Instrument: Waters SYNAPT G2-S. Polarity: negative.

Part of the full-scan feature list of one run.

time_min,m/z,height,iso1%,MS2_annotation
7.21,448.306,6.1e4,-,
7.21,607.346,5.5e3,39,
7.21,517.298,2.6e3,-,
7.21,445.243,1.5e3,29,
7.21,353.199,1.4e3,-,
7.21,479.264,1.3e3,-,
7.29,446.290,1.8e5,-,C26H40NO5-
7.29,489.269,2.6e4,-,
7.29,514.276,2.5e4,27,C27H41NNaO7-
7.29,447.258,1.4e4,-,
7.29,511.253,1.1e4,26,
7.29,419.227,5.7e3,28,
7.29,495.258,4.2e3,26,
7.29,469.240,3.9e3,-,
7.29,245.067,2.2e3,25,
7.29,243.160,1.2e3,-,
7.29,333.191,1.0e3,-,
7.35,431.227,3.2e3,-,
7.35,433.280,1.7e3,-,
7.35,444.274,1.7e3,-,
7.35,255.160,1.3e3,-,
7.35,225.062,1.2e3,-,
7.35,467.263,1.2e3,-,
7.35,491.320,1.1e3,-,
7.35,351.163,8.5e2,26,
7.43,224.062,7.2e3,26,
7.43,493.280,6.1e3,-,
7.43,471.258,1.5e3,21,
7.43,481.243,1.1e3,-,
7.43,225.060,9.0e2,-,
7.48,421.225,1.9e4,21,
7.48,567.315,4.8e3,-,
7.48,453.211,3.7e3,-,
7.48,489.213,1.4e3,36,
7.48,351.182,1.1e3,-,
7.56,512.267,6.2e4,27,C26H43NO7S [M-H]-
7.56,395.206,8.2e3,22,
7.56,535.252,2.6e3,-,
7.56,463.193,1.3e3,-,
7.82,393.171,1.5e3,23,
7.89,325.183,2.4e4,20,C18H29O3S-
7.89,289.618,2.2e3,28,
7.89,279.614,1.6e3,40,
7.95,288.619,1.5e4,31,
7.95,397.222,1.1e4,-,
7.95,293.179,1.0e4,17,C14H29O4S-
7.95,600.227,1.2e3,-,
8.03,441.251,1.2e3,-,
8.15,447.238,5.8e3,-,
8.22,455.247,2.8e3,-,
8.22,315.254,1.3e3,-,
8.22,485.278,1.1e3,-,
8.28,343.248,1.3e3,-,
8.55,265.148,2.9e3,-,
8.55,573.180,2.5e3,-,
8.55,295.228,8.7e2,-,
8.75,371.242,2.1e3,-,
8.75,315.253,1.2e3,-,
9.02,299.259,5.9e3,-,
9.02,311.201,1.9e3,-,
9.16,367.245,1.0e3,-,
9.30,297.243,1.3e3,14,
9.49,339.200,8.9e3,22,C19H31O3S-
9.49,117.929,2.5e3,-,
9.49,194.906,2.3e3,-,
9.49,216.854,1.3e3,-,
9.49,394.890,1.1e3,-,
9.49,256.846,8.6e2,-,
9.55,116.928,2.2e4,-,
9.55,299.259,2.3e3,-,
9.55,206.898,1.3e3,-,
9.55,326.903,9.3e2,-,
9.63,588.896,1.1e3,-,
9.63,114.934,1.1e3,-,
9.69,274.885,2.5e3,-,
9.69,410.860,1.2e3,17,
9.77,341.142,2.2e3,-,
9.77,342.872,1.8e3,-,
9.77,306.823,1.5e3,35,
9.83,431.192,1.7e3,40,
9.83,307.194,1.4e3,19,
9.91,238.836,2.3e3,-,
9.91,358.845,1.2e3,-,
9.91,222.840,1.1e3,-,
9.96,144.923,4.8e3,-,
9.96,200.858,2.6e3,-,
9.96,348.885,1.1e3,-,
10.10,355.157,1.2e5,24,
10.24,100.933,7.1e3,-,
10.29,337.205,1.4e3,-,
10.37,298.156,1.1e3,-,
10.43,333.135,1.2e3,-,
10.49,265.148,2.4e4,16,
10.57,101.934,1.2e3,-,
10.63,297.153,5.8e3,-,
10.70,383.188,1.9e4,-,
10.70,409.310,2.6e3,-,
10.76,212.910,9.2e2,-,
10.90,128.928,1.0e3,-,
11.70,432.853,8.7e2,-,
12.03,381.230,9.2e2,24,
12.36,321.174,2.0e3,15,
12.36,157.012,8.5e2,-,
13.04,279.163,1.3e3,-,
13.10,134.895,3.6e3,-,
13.10,309.173,3.4e3,21,
13.18,311.168,3.0e4,18,C17H27O3S-
13.18,379.155,2.4e3,24,
13.18,136.892,1.5e3,-,
13.18,293.178,1.4e3,-,
13.18,325.183,1.3e3,-,
13.18,321.210,1.2e3,-,
13.18,425.257,8.6e2,-,
13.23,416.882,3.9e3,7,
13.23,348.894,3.0e3,6,
13.23,568.830,2.9e3,-,
13.23,500.842,2.3e3,-,
13.23,804.739,2.2e3,18,
13.23,652.791,1.6e3,21,
13.23,736.750,1.4e3,-,
13.23,790.764,1.4e3,-,
13.23,584.803,1.4e3,-,
13.23,622.843,1.1e3,-,
13.23,280.907,1.1e3,-,
13.23,554.857,1.1e3,-,
13.23,432.856,1.1e3,-,
13.23,129.976,1.0e3,-,
13.23,722.778,1.0e3,-,
13.23,710.749,1.0e3,-,
13.23,196.947,1.0e3,-,
13.29,248.960,4.0e4,-,
13.29,112.986,3.4e4,-,
13.29,180.973,1.3e4,-,
13.29,332.921,9.0e3,-,
13.29,772.791,5.6e3,17,
13.29,840.778,5.4e3,-,
13.29,484.869,5.3e3,16,
13.29,264.934,5.3e3,8,
13.29,704.804,4.7e3,18,
13.29,636.817,4.3e3,13,
13.29,788.765,4.0e3,-,
13.29,720.777,3.1e3,-,
13.29,762.761,1.6e3,-,
13.29,798.801,1.4e3,-,
13.29,694.774,1.2e3,-,
13.29,621.847,1.0e3,-,
13.29,846.725,1.0e3,27,
13.29,626.789,9.6e2,-,
13.29,469.899,9.5e2,-,
13.29,570.829,9.3e2,-,
13.29,668.764,9.0e2,-,
13.29,832.750,8.5e2,-,
13.37,102.957,2.2e3,-,
13.43,190.928,4.4e3,-,
13.43,187.941,2.7e3,-,
13.43,231.931,1.5e3,-,
13.43,102.933,1.4e3,-,
13.51,288.619,8.6e3,28,
13.51,194.905,1.5e3,-,
13.51,200.881,1.5e3,-,
13.51,268.868,1.3e3,-,
13.51,191.945,1.3e3,-,
13.51,149.994,9.2e2,-,
13.57,116.928,3.7e4,10,
13.57,224.062,2.8e3,21,
13.57,164.927,1.7e3,-,
13.57,280.621,1.6e3,-,
13.57,238.077,1.4e3,-,
13.57,184.877,1.1e3,-,
13.57,279.613,1.1e3,-,
13.57,168.989,1.1e3,-,
13.57,173.871,9.1e2,-,
13.65,261.849,9.3e2,-,
13.65,246.074,8.9e2,-,
13.71,101.941,4.8e3,-,
13.71,307.855,1.8e3,24,
13.71,149.908,1.1e3,-,
13.71,150.916,1.0e3,-,
13.71,143.935,1.0e3,-,
13.76,145.931,1.6e4,4,
13.76,235.926,7.7e3,9,
13.76,352.853,6.6e3,13,
13.76,207.931,2.6e3,-,
13.76,262.858,2.3e3,-,
13.76,243.880,1.8e3,-,
13.76,488.827,1.3e3,32,
13.76,167.918,1.2e3,-,
13.76,365.886,1.1e3,-,
13.76,291.883,1.1e3,-,
13.76,263.865,1.1e3,-,
13.76,294.830,8.5e2,-,
13.84,420.840,4.6e3,12,
13.84,151.923,3.7e3,-,
13.84,356.830,2.9e3,14,
13.90,424.817,2.3e3,-,
13.98,163.941,1.1e3,-,
13.98,211.908,9.0e2,-,
13.98,492.804,8.9e2,-,
